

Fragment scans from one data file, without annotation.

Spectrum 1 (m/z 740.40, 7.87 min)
M/Z:
740.52,740.40,604.28,468.15,423.10,221.04,72.08
Rel. Int.:
518,10000,1545,1217,6206,363,440

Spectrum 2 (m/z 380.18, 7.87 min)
M/Z:
380.18,114.93,113.93,99.93,97.93
Rel. Int.:
10000,2446,940,216,1582

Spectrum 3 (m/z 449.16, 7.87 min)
M/Z:
449.16,448.98,381.17,144.92,116.93,115.92,99.93
Rel. Int.:
267,233,10000,229,2083,1046,1366

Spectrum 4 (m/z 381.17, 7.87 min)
M/Z:
381.17,380.98,369.17,116.93,115.92,99.93
Rel. Int.:
10000,279,135,2766,1133,1765

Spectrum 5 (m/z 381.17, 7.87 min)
M/Z:
381.17,380.98,116.93,115.92,99.93
Rel. Int.:
10000,384,2666,1096,1782

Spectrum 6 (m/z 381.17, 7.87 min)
M/Z:
381.17,380.98,116.93,115.92,99.93
Rel. Int.:
10000,2094,2769,1116,1814

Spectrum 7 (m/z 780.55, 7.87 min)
M/Z:
780.55,721.48,597.49,575.50,146.98,135.12,121.10
Rel. Int.:
10000,1783,838,179,1285,75,88

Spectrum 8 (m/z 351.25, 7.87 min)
M/Z:
351.25,328.23,327.23,284.27,283.26,266.26,265.25,217.98,215.98,215.98,213.98,158.96,90.98,82.94,80.95
Rel. Int.:
10000,875,4729,1370,6655,775,4038,621,634,447,2595,595,7275,1106,2590

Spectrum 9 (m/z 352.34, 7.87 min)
M/Z:
352.34,328.23,327.23,284.27,283.26,266.26,265.25,217.98,215.98,215.98,213.98,158.96,82.94,80.95
Rel. Int.:
10000,1259,6807,1971,9580,1115,5815,894,912,644,3735,857,1592,3730

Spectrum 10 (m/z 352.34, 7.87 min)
M/Z:
352.34,352.25,329.32,105.07,93.04,91.06,77.04,75.03,73.05,61.01,59.03
Rel. Int.:
7241,858,10000,1241,4177,3125,2076,2595,1624,908,1570

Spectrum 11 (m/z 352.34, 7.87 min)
M/Z:
352.34,352.25,329.32,105.07,93.04,91.06,77.04,75.03,73.05,61.01,59.03
Rel. Int.:
7109,1327,10000,1310,4214,3130,2183,2625,1715,1155,1628

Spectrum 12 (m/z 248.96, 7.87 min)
M/Z:
112.99
Rel. Int.:
10000

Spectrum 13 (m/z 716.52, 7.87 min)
M/Z:
716.52
Rel. Int.:
10000

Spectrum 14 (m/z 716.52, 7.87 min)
M/Z:
716.52,452.28,281.25,255.23,253.22,196.04,140.01,78.96
Rel. Int.:
8672,403,10000,3367,416,201,356,244

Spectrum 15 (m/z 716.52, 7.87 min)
M/Z:
716.52,452.28,281.25,255.23,253.22,196.04,140.01,78.96
Rel. Int.:
9014,406,10000,3550,311,221,324,249

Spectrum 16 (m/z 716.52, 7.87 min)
M/Z:
716.52,452.28,281.25,255.23,253.22,196.04,140.01,78.96
Rel. Int.:
8584,398,10000,3484,215,210,330,284

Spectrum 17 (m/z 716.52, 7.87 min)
M/Z:
716.52,452.28,283.26,281.25,255.23,253.22,140.01,78.96
Rel. Int.:
8726,415,225,10000,3438,575,379,273

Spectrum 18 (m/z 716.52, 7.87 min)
M/Z:
716.52,452.28,281.25,255.23,253.22,140.01,78.96
Rel. Int.:
8081,445,10000,3518,236,322,272

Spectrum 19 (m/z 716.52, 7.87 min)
M/Z:
716.52,452.28,281.25,255.23,253.22
Rel. Int.:
8882,413,10000,3447,604

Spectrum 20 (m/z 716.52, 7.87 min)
M/Z:
716.52,281.25,255.23,253.22
Rel. Int.:
9780,10000,3982,1179

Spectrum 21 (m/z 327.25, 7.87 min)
M/Z:
327.22,327.18,309.24,299.26,281.25,242.99,213.15,199.13,185.12,171.10,155.14
Rel. Int.:
1727,2900,10000,597,613,709,703,532,9062,7344,882

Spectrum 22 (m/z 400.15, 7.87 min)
M/Z:
400.15,364.17,135.90,134.89,118.90,116.93,115.92,99.93
Rel. Int.:
10000,827,660,258,1622,378,455,1447

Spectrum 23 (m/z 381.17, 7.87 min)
M/Z:
381.17,380.98,369.17,337.18,116.93,115.92,99.93
Rel. Int.:
10000,182,103,93,3650,1450,2302

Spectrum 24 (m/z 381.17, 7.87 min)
M/Z:
381.17,380.98,369.17,337.18,116.93,115.92,99.93
Rel. Int.:
10000,220,98,92,2988,1214,1897

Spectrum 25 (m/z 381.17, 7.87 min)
M/Z:
381.17,380.98,116.93,115.92,99.93
Rel. Int.:
10000,1552,2761,1144,1801

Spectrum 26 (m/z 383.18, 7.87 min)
M/Z:
383.18,381.17,379.18,325.18,293.18,282.25,281.25,118.93,117.93,116.93,115.92,114.93,113.93
Rel. Int.:
396,10000,515,202,238,216,1110,213,816,7021,4805,357,251

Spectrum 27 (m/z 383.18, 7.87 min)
M/Z:
383.18,371.18,353.17,339.19,118.93,117.93,117.92,116.93,116.92,115.92,101.92,100.93,99.93
Rel. Int.:
10000,84,56,78,1079,955,435,869,336,447,762,642,752

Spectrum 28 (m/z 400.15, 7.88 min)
M/Z:
400.15,364.17,135.90,118.90,116.93,115.92,99.93
Rel. Int.:
10000,869,720,1663,341,434,1501

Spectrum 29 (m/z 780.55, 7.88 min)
M/Z:
780.55,382.20,380.21,379.21,378.21,353.34,352.34,352.25,351.25,327.23,284.27,283.26,265.25,213.98,140.07,90.98,82.94,80.95
Rel. Int.:
3735,1876,5205,2208,9468,1736,7080,2109,10000,3276,1288,6660,3938,2693,1582,7324,1144,2654

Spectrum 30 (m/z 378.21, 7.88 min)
M/Z:
378.32,378.21,355.19,353.18,337.18,335.17,333.15
Rel. Int.:
930,1715,8774,366,10000,1832,658

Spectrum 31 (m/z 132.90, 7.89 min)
M/Z:
132.92,132.90,132.87,115.92
Rel. Int.:
988,3508,1815,10000

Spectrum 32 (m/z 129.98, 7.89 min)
M/Z:
129.98,118.93,118.92,117.93,117.92,116.93,115.92,114.93,113.93,112.99,100.93,99.93
Rel. Int.:
293,272,270,1173,247,10000,8604,495,454,1321,963,1366

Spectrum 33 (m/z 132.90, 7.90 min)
M/Z:
132.92,132.90,132.87,115.92
Rel. Int.:
943,3931,2773,10000

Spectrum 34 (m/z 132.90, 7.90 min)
M/Z:
132.92,132.90,132.87,115.92
Rel. Int.:
997,2917,2324,10000

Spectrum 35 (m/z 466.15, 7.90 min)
M/Z:
466.15,381.17,116.93,115.92,99.93
Rel. Int.:
4167,10000,2861,1250,1858

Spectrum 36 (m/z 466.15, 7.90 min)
M/Z:
466.15,381.17,116.93,115.92,99.93
Rel. Int.:
4077,10000,2705,1119,1807

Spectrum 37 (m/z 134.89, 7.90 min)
M/Z:
134.89,134.87,99.93
Rel. Int.:
10000,279,163

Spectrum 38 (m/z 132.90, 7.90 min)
M/Z:
132.90
Rel. Int.:
10000

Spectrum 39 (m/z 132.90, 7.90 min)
M/Z:
132.92,132.90,132.87,115.92
Rel. Int.:
979,3398,1732,10000

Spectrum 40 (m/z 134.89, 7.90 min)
M/Z:
134.89,134.87,99.93
Rel. Int.:
10000,342,172

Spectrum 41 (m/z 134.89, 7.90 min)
M/Z:
134.89,134.87,99.93
Rel. Int.:
10000,359,183

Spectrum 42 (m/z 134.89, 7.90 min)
M/Z:
134.89,134.87,117.92,99.93
Rel. Int.:
10000,454,54,180

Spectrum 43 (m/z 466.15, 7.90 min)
M/Z:
466.15,137.89,136.89,135.89,134.89,132.90
Rel. Int.:
1816,386,3062,1096,10000,477

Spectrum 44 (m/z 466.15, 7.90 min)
M/Z:
466.15,381.17,116.93,115.92,99.93
Rel. Int.:
4314,10000,2781,1191,1854

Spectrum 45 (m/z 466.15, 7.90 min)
M/Z:
466.15,381.17,116.93,115.92,99.93
Rel. Int.:
3938,10000,2477,1119,1702

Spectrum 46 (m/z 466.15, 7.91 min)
M/Z:
466.15,381.17,116.93,115.92,99.93
Rel. Int.:
4470,10000,2830,1263,1879

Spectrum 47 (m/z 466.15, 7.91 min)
M/Z:
466.15,381.17,116.93,115.92,99.93
Rel. Int.:
3872,10000,2725,1125,1748

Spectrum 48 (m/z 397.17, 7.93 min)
M/Z:
397.17,396.98,380.17,279.23,116.93,115.92,99.93
Rel. Int.:
10000,132,146,197,307,3525,637

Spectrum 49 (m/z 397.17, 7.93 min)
M/Z:
397.17,396.97,116.93,115.92,99.93
Rel. Int.:
10000,308,252,3389,668

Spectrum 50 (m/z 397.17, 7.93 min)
M/Z:
397.17,396.97,115.92
Rel. Int.:
10000,1351,3027

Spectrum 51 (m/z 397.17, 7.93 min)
M/Z:
397.22,397.17,396.98,380.17,365.18,279.23,116.93,115.92,99.93
Rel. Int.:
539,10000,130,150,98,172,299,3491,656

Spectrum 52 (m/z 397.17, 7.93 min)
M/Z:
397.17,396.97,380.17,279.23,116.93,115.92,99.93
Rel. Int.:
10000,233,148,182,276,3340,610

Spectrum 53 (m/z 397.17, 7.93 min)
M/Z:
397.22,397.17,396.97,115.92
Rel. Int.:
723,10000,1179,3215

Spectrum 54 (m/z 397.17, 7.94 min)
M/Z:
397.17,395.17
Rel. Int.:
10000,528

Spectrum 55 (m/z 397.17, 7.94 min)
M/Z:
397.17,396.98,380.17,279.23,116.93,115.92,99.93
Rel. Int.:
10000,140,150,176,290,3640,659

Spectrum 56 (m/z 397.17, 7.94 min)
M/Z:
397.17,396.97,279.23,116.93,115.92,99.93
Rel. Int.:
10000,215,186,263,3479,649

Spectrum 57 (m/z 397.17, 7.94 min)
M/Z:
397.17,396.97,115.92
Rel. Int.:
10000,1335,3140

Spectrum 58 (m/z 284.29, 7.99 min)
M/Z:
284.29
Rel. Int.:
10000

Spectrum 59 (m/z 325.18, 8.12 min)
M/Z:
325.18
Rel. Int.:
10000

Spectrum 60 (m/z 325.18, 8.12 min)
M/Z:
325.18,324.99,304.98,216.01,184.02,183.01
Rel. Int.:
10000,103,276,146,115,147

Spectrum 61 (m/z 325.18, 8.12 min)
M/Z:
325.18,324.99,304.98
Rel. Int.:
10000,746,1425

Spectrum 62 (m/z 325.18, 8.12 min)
M/Z:
325.18,324.99,304.98
Rel. Int.:
10000,575,1066

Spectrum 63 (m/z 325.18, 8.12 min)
M/Z:
325.18,324.99,304.98,216.01,183.01
Rel. Int.:
10000,148,287,140,147

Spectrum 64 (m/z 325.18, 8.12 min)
M/Z:
325.18,324.99,304.98
Rel. Int.:
10000,809,1538

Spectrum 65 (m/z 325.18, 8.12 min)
M/Z:
325.18,324.99,304.98
Rel. Int.:
10000,551,991

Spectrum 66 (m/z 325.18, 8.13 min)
M/Z:
325.18,324.99,304.98,216.01,183.01
Rel. Int.:
10000,125,282,155,150

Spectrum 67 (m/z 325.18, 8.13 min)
M/Z:
325.18,324.99,304.98
Rel. Int.:
10000,797,1405

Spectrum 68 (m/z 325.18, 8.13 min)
M/Z:
325.18,324.99,304.98
Rel. Int.:
10000,543,1050

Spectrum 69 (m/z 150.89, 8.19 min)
M/Z:
150.89,118.90
Rel. Int.:
3896,10000

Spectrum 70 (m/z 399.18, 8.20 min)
M/Z:
399.18,398.99,382.18,116.93,115.92,99.93
Rel. Int.:
10000,177,120,183,3118,585

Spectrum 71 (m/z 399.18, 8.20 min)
M/Z:
399.18,398.98,116.93,115.92,99.93
Rel. Int.:
10000,204,206,3230,602

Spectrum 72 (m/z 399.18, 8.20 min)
M/Z:
399.35,399.18,398.98,115.92
Rel. Int.:
2107,10000,2445,2166

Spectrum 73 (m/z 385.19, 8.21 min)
M/Z:
385.19,383.19,381.19,117.93,117.92,116.93,116.92,115.92,114.93,113.93
Rel. Int.:
398,10000,511,701,253,6162,1036,8691,319,482

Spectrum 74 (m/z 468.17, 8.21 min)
M/Z:
468.17,383.19,371.19,116.93,115.92,99.93
Rel. Int.:
4275,10000,205,3074,1305,1863
